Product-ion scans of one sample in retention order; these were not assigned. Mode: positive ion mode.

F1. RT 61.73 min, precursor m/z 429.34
69.0705 100
81.0704 30
83.0860 38
95.0859 28
107.0857 26
109.1013 18
145.1009 18
147.1166 16
393.3145 23
411.3254 30

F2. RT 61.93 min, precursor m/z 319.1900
116.0705 9
215.1061 15
253.1579 43
254.1614 6
268.1813 100
269.1847 17
284.1764 6

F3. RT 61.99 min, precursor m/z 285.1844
199.1115 9
205.1215 8
215.1062 94
216.1093 15
225.1268 17
229.1218 13
257.1892 10
267.1737 35
267.2099 9
285.1842 100

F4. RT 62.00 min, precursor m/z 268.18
157.0645 21
171.0801 12
185.0957 5
199.1113 100
213.1269 33
215.1427 8
227.1426 25
241.1581 7
253.1581 25
268.1815 10

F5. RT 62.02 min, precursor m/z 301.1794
95.0858 6
215.1062 25
253.1581 76
254.1617 11
268.1816 100
269.0438 31
269.1849 18
283.0593 33
283.1688 14
284.0630 6

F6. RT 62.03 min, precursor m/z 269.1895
157.0645 8
171.0801 4
199.1114 38
200.1147 5
213.1269 12
215.1428 3
227.1425 8
241.1582 3
253.1581 4
269.1893 100

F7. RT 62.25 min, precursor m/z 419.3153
57.0706 29
71.0861 54
81.0703 5
85.1016 24
149.0231 100
150.0264 5
419.3130 35

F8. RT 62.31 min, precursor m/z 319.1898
116.0706 7
215.1061 14
253.1579 40
254.1614 5
268.1814 100
269.1848 16
284.1763 6

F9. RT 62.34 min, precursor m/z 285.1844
197.0955 7
205.1221 7
215.1061 100
216.1095 11
225.1269 9
229.1218 12
243.1376 7
257.1889 8
267.1736 22
285.1841 65

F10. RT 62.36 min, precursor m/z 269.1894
157.0646 9
171.0801 5
185.0958 2
199.1114 38
200.1147 5
213.1270 13
215.1428 3
227.1427 7
241.1584 2
269.1894 100

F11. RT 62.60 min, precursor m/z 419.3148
57.0706 35
71.0861 73
85.1016 45
105.0700 11
149.0230 100
419.3127 42

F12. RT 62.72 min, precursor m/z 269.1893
157.0644 8
171.0799 5
185.0957 2
199.1112 37
200.1145 5
213.1268 13
215.1427 3
227.1424 8
241.1581 2
269.1891 100

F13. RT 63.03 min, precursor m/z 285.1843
173.0592 7
197.0956 15
205.1220 12
215.1061 77
225.1267 15
229.1216 12
257.1893 17
267.1734 43
267.2099 10
285.1841 100

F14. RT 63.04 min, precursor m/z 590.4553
81.0703 5
199.1114 11
269.1891 100
270.1925 15
322.2724 5

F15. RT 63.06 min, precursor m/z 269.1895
157.0644 9
171.0800 5
185.0957 2
199.1113 39
200.1146 5
213.1269 13
215.1427 3
227.1425 9
241.1580 2
269.1892 100

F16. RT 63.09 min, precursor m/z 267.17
98.9844 6
155.0852 6
197.0956 21
197.1321 84
198.1353 9
211.1111 7
211.1476 14
225.1271 7
253.1582 20
267.1737 100

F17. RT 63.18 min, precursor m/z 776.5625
81.0703 21
86.0969 42
95.0858 12
104.1072 13
109.1014 12
184.0730 24
291.7714 10
455.9004 9
496.3253 11
776.5625 100

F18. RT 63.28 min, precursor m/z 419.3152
57.0707 20
71.0862 50
85.1017 25
149.0232 100
150.0266 7
419.3112 9

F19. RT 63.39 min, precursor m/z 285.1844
173.0593 9
197.0959 14
205.1220 21
215.1063 99
216.1094 14
225.1270 14
229.1219 20
257.1897 19
267.1736 44
285.1843 100

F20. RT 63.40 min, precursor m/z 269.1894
157.0644 8
171.0800 4
185.0958 2
199.1112 39
200.1145 4
213.1268 12
215.1428 3
227.1424 8
241.1581 2
269.1892 100

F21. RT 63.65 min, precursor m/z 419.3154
57.0706 23
71.0861 44
85.1016 23
149.0230 100
150.0264 5
419.3129 12

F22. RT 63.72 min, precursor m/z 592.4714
84.0812 5
102.0916 10
199.1113 12
269.1892 100
270.1926 15
324.2884 26

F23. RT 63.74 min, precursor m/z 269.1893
157.0645 8
171.0800 5
185.0957 2
199.1113 38
200.1146 5
213.1268 12
215.1427 3
227.1425 8
241.1579 2
269.1892 100

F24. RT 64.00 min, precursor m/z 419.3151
57.0706 26
71.0861 41
85.1016 24
149.0231 100
150.0265 5
419.3129 16

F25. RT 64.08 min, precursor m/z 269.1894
157.0644 9
171.0800 5
185.0957 2
199.1112 39
200.1145 5
213.1268 13
215.1426 3
227.1424 9
241.1581 2
269.1892 100

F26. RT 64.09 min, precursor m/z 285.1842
197.0956 18
205.1220 16
215.1063 87
216.1094 17
225.1268 12
229.1215 13
243.1378 9
257.1893 21
267.1734 54
285.1841 100

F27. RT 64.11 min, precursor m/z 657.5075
81.0703 6
215.1062 19
253.1581 38
254.1612 4
267.1736 4
268.1815 100
269.1526 5
269.1848 13
284.1760 6

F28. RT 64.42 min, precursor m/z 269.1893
157.0645 9
171.0801 5
185.0958 3
199.1113 39
200.1146 5
213.1269 13
215.1427 3
227.1425 8
241.1582 3
269.1893 100

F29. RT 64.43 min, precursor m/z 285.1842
95.0858 7
197.0952 13
205.1217 17
215.1062 100
216.1096 11
225.1269 14
229.1218 18
257.1894 17
267.1737 38
285.1841 92

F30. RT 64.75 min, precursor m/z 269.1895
157.0645 8
171.0800 5
185.0956 2
199.1113 38
200.1146 5
213.1269 13
215.1429 3
227.1425 8
241.1584 3
269.1893 100

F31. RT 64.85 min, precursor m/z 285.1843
173.0593 8
187.0751 7
205.1216 11
215.1063 100
216.1096 11
229.1219 21
243.1372 9
257.1899 13
267.1739 28
285.1842 76

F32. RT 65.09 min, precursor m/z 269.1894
157.0645 9
171.0801 4
185.0958 2
199.1113 36
200.1147 5
213.1269 12
215.1429 3
227.1426 8
241.1581 2
269.1893 100

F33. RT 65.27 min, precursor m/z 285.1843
173.0593 5
197.0954 8
205.1218 7
215.1061 100
216.1092 12
225.1269 6
229.1216 13
257.1892 6
267.1737 18
285.1841 49

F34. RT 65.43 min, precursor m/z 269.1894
157.0644 8
171.0800 5
185.0957 2
199.1113 37
200.1145 4
213.1268 13
215.1428 3
227.1425 8
241.1582 2
269.1892 100

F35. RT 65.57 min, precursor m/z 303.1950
215.1061 100
216.1094 14
229.1217 6
285.1841 22
286.1875 5

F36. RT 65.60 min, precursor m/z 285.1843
173.0594 7
187.0749 4
215.1062 100
216.1094 12
229.1218 11
285.1841 21

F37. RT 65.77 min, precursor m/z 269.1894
157.0644 8
171.0800 5
185.0956 2
199.1112 40
200.1145 5
213.1268 13
215.1426 3
227.1424 8
241.1580 2
269.1891 100

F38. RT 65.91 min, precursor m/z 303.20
173.0593 4
215.1061 100
216.1094 12
229.1218 8
285.1841 23
286.1875 4

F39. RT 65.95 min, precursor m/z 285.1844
173.0595 7
187.0751 4
215.1063 100
216.1096 12
229.1219 10
243.1375 4
267.1738 5
285.1844 22

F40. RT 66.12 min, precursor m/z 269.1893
157.0644 8
171.0800 5
185.0958 2
199.1113 39
200.1145 5
213.1268 12
214.1307 2
215.1425 3
227.1424 8
269.1892 100

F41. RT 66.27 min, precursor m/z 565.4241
81.0703 6
120.9953 9
173.0594 4
205.1217 6
215.1061 100
216.1095 10
229.1219 8
262.2520 10
267.1735 6
285.1840 22

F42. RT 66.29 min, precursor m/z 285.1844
173.0594 7
197.0955 5
205.1219 6
215.1063 100
216.1095 12
229.1217 11
257.1890 5
267.1736 13
285.1842 41

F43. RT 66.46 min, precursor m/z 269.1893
157.0645 9
171.0801 5
185.0958 2
199.1113 36
200.1145 4
213.1268 13
215.1428 3
227.1425 8
241.1580 2
269.1892 100

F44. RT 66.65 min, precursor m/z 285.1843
173.0594 8
187.0749 5
205.1219 7
215.1061 100
216.1093 13
229.1216 10
243.1372 4
257.1891 8
267.1736 14
285.1841 47

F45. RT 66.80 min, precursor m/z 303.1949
91.0546 9
173.0594 5
212.2369 11
215.1063 100
216.1097 12
229.1219 8
285.1843 24
286.1879 5

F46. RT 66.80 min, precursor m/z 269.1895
157.0644 9
171.0799 5
185.0957 2
199.1113 41
200.1145 5
213.1268 13
215.1427 3
227.1424 9
241.1581 2
269.1892 100

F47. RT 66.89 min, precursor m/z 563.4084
81.0703 20
95.0860 19
102.9849 14
120.9954 33
215.1063 100
216.1097 12
269.1892 12
283.1683 15
285.1842 19
307.1667 18

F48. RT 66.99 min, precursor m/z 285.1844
173.0595 6
215.1062 100
216.1096 11
229.1218 10
267.1740 7
285.1842 31

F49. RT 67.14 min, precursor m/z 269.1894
157.0645 9
171.0800 5
185.0957 2
199.1113 40
200.1145 5
213.1269 12
215.1427 3
227.1425 9
241.1581 2
269.1892 100

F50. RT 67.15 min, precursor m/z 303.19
173.0593 4
212.2366 4
215.1060 100
216.1093 12
229.1216 8
285.1840 25
286.1876 5

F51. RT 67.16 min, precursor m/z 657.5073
81.0703 5
215.1060 19
253.1578 39
254.1611 5
268.1812 100
269.1849 16
284.1760 7

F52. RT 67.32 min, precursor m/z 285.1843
173.0592 7
205.1216 4
215.1061 100
216.1094 10
229.1217 11
257.1888 5
267.1738 9
285.1840 33

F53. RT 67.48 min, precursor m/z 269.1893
157.0644 8
171.0800 5
185.0956 2
199.1113 40
200.1146 5
213.1268 13
215.1427 3
227.1425 8
241.1581 2
269.1892 100

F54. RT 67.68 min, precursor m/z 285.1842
173.0593 8
187.0751 5
205.1216 5
215.1062 100
216.1094 13
229.1217 11
243.1370 5
257.1895 4
267.1733 7
285.1841 33

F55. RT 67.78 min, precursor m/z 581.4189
215.1061 21
253.1579 41
254.1613 6
262.2523 7
267.1733 6
268.1814 100
269.1534 5
269.1848 17
284.1756 4

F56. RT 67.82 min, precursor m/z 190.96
108.9043 100
149.0230 11
149.9305 93
190.9569 4

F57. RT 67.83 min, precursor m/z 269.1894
157.0645 8
171.0800 4
185.0957 2
199.1113 39
200.1146 5
213.1269 13
215.1428 3
227.1425 9
241.1582 2
269.1893 100

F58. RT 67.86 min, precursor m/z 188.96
106.9047 100
129.0909 19
147.9308 100
149.0230 6

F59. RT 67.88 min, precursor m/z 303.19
91.0545 5
173.0594 5
212.2368 6
215.1060 100
216.1093 14
229.1217 8
285.1840 27
286.1875 5

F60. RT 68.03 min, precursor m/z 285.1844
173.0594 8
187.0751 5
215.1062 100
216.1095 12
229.1219 12
267.1738 7
285.1842 29

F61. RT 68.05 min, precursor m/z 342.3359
283.2624 100
284.2657 18
342.3354 11

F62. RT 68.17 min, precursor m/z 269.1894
157.0645 8
171.0800 5
185.0957 2
199.1113 38
200.1146 5
213.1269 12
215.1429 3
227.1426 8
241.1581 2
269.1893 100

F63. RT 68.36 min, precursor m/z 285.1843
173.0594 7
187.0750 6
205.1220 6
215.1062 100
216.1094 11
229.1218 12
243.1377 5
257.1893 8
267.1736 10
285.1842 37

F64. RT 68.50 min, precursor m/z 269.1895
157.0645 9
171.0800 4
185.0957 2
199.1113 38
200.1146 5
213.1268 12
215.1426 3
227.1424 8
241.1580 2
269.1892 100

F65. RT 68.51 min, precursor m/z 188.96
106.9046 100
129.0908 10
147.9307 99
149.0230 6

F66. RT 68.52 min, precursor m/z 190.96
108.9043 98
149.0230 12
149.9304 100
190.9568 5

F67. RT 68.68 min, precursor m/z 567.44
173.0593 5
205.1218 6
215.1061 100
216.1093 9
229.1217 8
284.1034 20
285.1839 18

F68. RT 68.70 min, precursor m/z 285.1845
173.0594 9
187.0748 5
205.1219 5
215.1062 100
216.1095 13
229.1217 11
243.1373 4
257.1892 6
267.1736 7
285.1841 33

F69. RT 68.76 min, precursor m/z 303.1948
215.1062 100
216.1095 13
229.1217 8
285.1842 24
286.1877 5

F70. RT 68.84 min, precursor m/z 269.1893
157.0644 8
171.0800 5
185.0957 2
199.1112 41
200.1145 5
213.1268 13
215.1428 3
227.1424 9
241.1580 2
269.1892 100

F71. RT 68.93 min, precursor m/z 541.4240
173.0594 5
205.1220 7
215.1062 100
216.1095 10
229.1217 8
285.1842 19

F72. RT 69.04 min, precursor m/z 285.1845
173.0593 7
187.0750 5
215.1061 100
216.1093 11
229.1217 11
257.1893 4
267.1736 4
285.1841 26

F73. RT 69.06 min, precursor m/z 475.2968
89.0601 5
171.0138 6
251.0463 40
307.1087 100
308.1119 12
363.1707 82
364.1738 12

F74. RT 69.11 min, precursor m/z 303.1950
215.1062 100
216.1095 12
229.1217 8
285.1842 23
286.1876 5

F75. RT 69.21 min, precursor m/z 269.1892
108.0445 2
157.0644 7
171.0800 4
199.1113 34
200.1145 5
213.1268 13
215.1425 3
227.1424 8
228.2316 6
269.1892 100

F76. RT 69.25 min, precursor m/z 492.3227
251.0460 8
307.1083 37
308.1115 4
363.1701 100
364.1736 16
419.2335 11
451.3173 5

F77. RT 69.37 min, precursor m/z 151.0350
82.0142 31
86.9931 17
88.0046 25
100.0245 38
105.0034 16
110.0088 80
115.9641 16
128.0191 100
129.0194 8
133.9744 9

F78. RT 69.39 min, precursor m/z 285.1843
215.1061 100
216.1091 11
220.9428 24
229.1217 16
238.9530 10
243.1737 10
257.1891 30
267.1736 62
268.1770 11
285.1841 63

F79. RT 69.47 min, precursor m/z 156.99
56.9655 44
74.9380 11
92.9484 9
97.9916 22
115.9641 100
133.9743 6

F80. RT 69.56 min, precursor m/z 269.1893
157.0645 8
171.0800 5
186.9223 6
199.1113 40
200.1146 5
204.9329 3
213.1269 12
227.1425 8
228.2316 9
269.1892 100

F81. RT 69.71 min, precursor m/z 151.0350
82.0142 31
86.9931 17
88.0046 18
88.0235 11
100.0245 38
105.0035 16
110.0088 76
115.9641 13
128.0191 100
129.0195 9

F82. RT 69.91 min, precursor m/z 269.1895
157.0644 9
171.0800 4
186.9221 8
199.1112 39
200.1145 5
204.9328 4
213.1268 13
227.1424 9
228.2315 10
269.1891 100

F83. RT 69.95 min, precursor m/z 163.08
82.0142 68
89.0601 6
100.0246 100
105.0337 14
118.0349 6
123.0403 15

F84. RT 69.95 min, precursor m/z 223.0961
113.9636 9
137.9637 4
141.9581 10
149.0229 100
150.0262 6
177.0540 13

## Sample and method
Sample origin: Aspergillus wentii
MS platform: Q Exactive
Study: FAC-MS A terreus
Keywords: FAC-MS
MassIVE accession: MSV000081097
